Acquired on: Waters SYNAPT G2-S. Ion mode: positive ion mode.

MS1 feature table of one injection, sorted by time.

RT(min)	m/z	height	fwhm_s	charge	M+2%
0.21	113.964	6.3e2	17	-	-
0.36	163.040	4.4e2	7	-	-
0.37	159.957	6.1e2	23	-	-
0.44	189.047	6.9e3	4	-	-
0.44	143.042	5.9e3	7	-	-
0.46	258.972	7.1e3	3	-	-
0.46	126.973	5.5e3	3	-	-
0.46	124.036	4.9e3	3	-	-
0.46	144.992	2.8e3	7	-	-
0.46	127.975	1.2e3	3	-	-
0.46	125.987	9.9e2	3	-	-
0.48	291.155	3.3e3	4	-	-
0.49	347.122	3.9e3	4	-	-
0.49	189.160	3.1e3	6	-	-
0.49	331.147	1.8e3	3	-	-
0.53	112.052	3.0e3	4	-	-
0.55	160.097	4.1e3	4	-	-
0.55	689.209	3.9e3	4	1	-
0.55	157.061	1.5e3	4	-	-
0.57	110.072	7.6e3	4	-	-
0.57	152.082	5.3e3	4	-	-
0.57	156.077	4.4e3	5	-	-
0.57	102.055	3.6e3	4	-	-
0.57	248.112	3.5e3	5	-	-
0.57	180.076	2.9e3	4	-	-
0.57	125.071	2.8e3	5	-	-
0.57	277.091	2.3e3	5	-	-
0.57	293.063	2.0e3	5	-	-
0.57	453.124	1.8e3	6	-	-
0.57	171.113	1.1e3	5	-	-
0.57	351.068	1.1e3	5	-	-
0.57	289.150	9.5e2	7	-	-
0.57	244.129	6.6e2	6	-	-
0.57	172.108	6.6e2	6	-	-
0.57	176.092	5.9e2	7	-	-
0.59	170.092	6.2e3	6	-	-
0.59	245.113	5.4e3	3	-	-
0.59	187.108	4.1e3	5	-	-
0.59	290.124	3.9e3	3	-	-
0.59	260.113	3.1e3	3	-	-
0.59	351.176	2.5e3	3	-	-
0.59	265.086	2.3e3	5	-	-
0.59	186.076	2.2e3	3	-	-
0.59	409.074	2.1e3	3	-	-
0.59	241.120	2.0e3	3	-	-
0.59	258.145	1.9e3	4	-	-
0.59	112.076	1.8e3	7	-	-
0.59	305.135	1.6e3	3	-	-
0.59	228.098	1.6e3	3	-	-
0.59	216.098	1.6e3	4	-	-
0.59	170.081	1.6e3	3	-	-
0.59	247.129	1.5e3	10	-	-
0.59	278.123	1.5e3	3	-	-
0.59	318.129	1.4e3	3	-	-
0.59	147.113	1.3e3	6	-	-
0.59	194.048	1.1e3	6	-	-
0.59	246.133	1.1e3	5	-	-
0.59	205.083	1.1e3	5	-	-
0.59	184.073	9.3e2	6	-	-
0.59	867.233	8.9e2	4	-	-
0.59	306.118	8.0e2	5	-	-
0.61	110.060	7.4e3	6	-	-
0.61	231.171	7.3e3	3	-	-
0.61	141.066	6.5e3	7	-	-
0.61	124.087	5.3e3	4	-	-
0.61	166.098	4.5e3	4	-	-
0.61	183.113	3.8e3	3	-	-
0.61	333.164	2.9e3	4	-	-
0.61	168.066	2.8e3	4	-	-
0.61	239.139	2.5e3	3	-	-
0.61	291.155	2.4e3	4	-	-
0.61	200.092	2.0e3	5	-	-
0.61	142.050	1.9e3	5	-	-
0.61	324.096	1.8e3	4	-	-
0.61	291.130	1.6e3	6	-	-
0.61	363.070	1.5e3	4	-	-
0.61	227.065	1.4e3	5	-	-
0.61	233.149	1.4e3	4	-	-
0.61	242.102	1.3e3	4	-	-
0.61	332.098	1.1e3	6	-	-
0.61	218.104	1.0e3	5	-	-
0.61	214.108	9.8e2	4	-	-
0.61	219.097	9.7e2	9	-	-
0.61	109.076	8.1e2	7	-	-
0.61	153.999	6.3e2	6	-	-
0.61	120.012	4.6e2	4	-	-
0.63	130.123	5.4e3	4	-	-
0.63	268.946	4.4e3	5	-	-
0.63	252.972	3.8e3	5	-	-
0.63	261.145	3.4e3	4	-	-
0.63	101.060	2.7e3	4	-	-
0.63	129.066	2.0e3	10	-	-
0.63	199.108	1.6e3	4	-	-
0.63	158.081	1.6e3	5	-	-
0.63	236.999	1.2e3	9	-	-
0.63	192.033	1.1e3	9	-	-
0.63	158.027	9.3e2	5	-	-
0.63	228.047	9.1e2	5	-	-
0.63	200.128	8.1e2	9	-	-
0.63	274.103	7.7e2	8	-	-
0.64	165.103	7.2e3	4	-	-
0.64	133.061	3.1e3	6	-	-
0.64	426.062	2.4e3	3	-	-
0.64	204.033	1.9e3	6	-	-
0.64	273.156	1.4e3	7	-	-
0.64	247.078	9.8e2	4	-	-
0.64	301.041	9.6e2	5	-	-
0.64	199.070	8.1e2	6	-	-
0.66	167.093	6.0e3	4	-	-
0.66	393.983	5.8e3	6	-	-
0.66	409.021	5.5e3	4	-	-
0.66	341.047	5.4e3	3	-	-
0.66	186.022	4.8e3	7	-	-
0.66	250.038	4.5e3	8	-	-
0.66	615.036	3.7e3	6	-	-
0.66	389.019	3.6e3	6	-	-
0.66	258.097	3.3e3	4	-	-
0.66	391.026	1.9e3	6	-	-
0.66	146.027	1.2e3	4	-	-
0.66	241.031	1.1e3	13	-	-
0.66	147.029	1.1e3	3	-	-
0.66	174.076	5.7e2	6	-	-
0.68	171.076	6.6e3	4	-	-
0.68	154.098	5.2e3	8	-	-
0.68	429.078	3.8e3	4	-	-
0.68	160.061	3.0e3	5	-	-
0.68	195.076	2.9e3	4	-	-
0.68	248.113	2.6e3	4	-	-
0.68	527.157	2.5e3	5	-	-
0.68	287.135	2.1e3	10	-	-
0.68	214.070	1.9e3	4	-	-
0.68	413.106	1.7e3	5	-	-
0.68	253.079	1.5e3	6	-	-
0.68	241.082	1.2e3	20	-	-
0.68	257.149	1.2e3	4	-	-
0.68	232.027	8.9e2	6	-	-
0.68	261.095	8.6e2	6	-	-
0.68	299.120	7.2e2	6	-	-
0.68	212.055	6.7e2	7	-	-
0.68	201.124	6.5e2	7	-	-
0.69	179.045	6.7e3	3	-	-
0.69	157.097	6.2e3	4	-	-
0.69	507.060	5.0e3	3	-	-
0.69	128.082	4.4e3	4	-	-
0.69	104.071	4.1e3	3	-	-
0.69	185.093	3.7e3	5	-	-
0.69	269.074	3.7e3	5	-	-
0.69	189.123	3.5e3	6	-	-
0.69	305.134	3.4e3	5	-	-
0.69	175.119	3.4e3	4	-	-
0.69	156.077	3.0e3	4	-	-
0.69	491.086	3.0e3	4	-	-
0.69	167.046	2.7e3	4	-	-
0.69	151.050	2.0e3	4	-	-
0.69	178.086	1.7e3	5	-	-
0.69	409.075	1.6e3	7	-	-
0.69	111.056	1.5e3	3	-	-
0.69	112.087	1.3e3	6	-	-
0.69	148.040	1.3e3	4	-	-
0.69	198.038	9.9e2	5	-	-
0.69	153.065	8.9e2	6	-	-
0.71	155.082	7.3e3	7	-	-
0.71	121.040	6.7e3	6	-	-
0.71	137.046	6.4e3	3	-	-
0.71	195.113	6.3e3	5	-	-
0.71	302.087	6.1e3	5	-	-
0.71	168.066	5.6e3	3	-	-
0.71	351.158	5.5e3	3	-	-
0.71	145.050	5.2e3	4	-	-
0.71	142.087	5.2e3	4	-	-
0.71	260.124	5.1e3	8	-	-
0.71	332.134	5.0e3	3	-	-
0.71	112.051	4.3e3	3	-	-
0.71	154.086	4.3e3	4	-	-
0.71	226.082	4.2e3	3	-	-
0.71	223.108	4.2e3	4	-	-
0.71	154.050	4.0e3	4	-	-
0.71	244.118	3.9e3	3	-	-
0.71	124.039	3.8e3	3	-	-
0.71	219.134	3.7e3	5	-	-
0.71	172.097	3.7e3	4	-	-
0.71	216.124	3.4e3	4	-	-
0.71	152.071	3.3e3	4	-	-
0.71	203.139	3.1e3	4	-	-
0.71	242.113	3.0e3	4	-	-
0.71	156.102	2.8e3	5	-	-
0.71	291.104	2.6e3	6	-	-
0.71	276.108	2.6e3	8	-	-
0.71	348.070	2.5e3	7	-	-
0.71	137.060	2.3e3	5	-	-
0.71	375.150	2.2e3	7	-	-
0.71	280.139	2.1e3	5	-	-
0.71	127.087	2.0e3	10	-	-
0.71	394.072	1.8e3	6	-	-
0.71	196.108	1.7e3	4	-	-
0.71	167.081	1.1e3	5	-	-
0.71	300.118	1.1e3	5	-	-
0.71	108.045	9.5e2	5	-	-
0.71	239.104	8.8e2	4	-	-
0.71	302.134	8.1e2	12	-	-
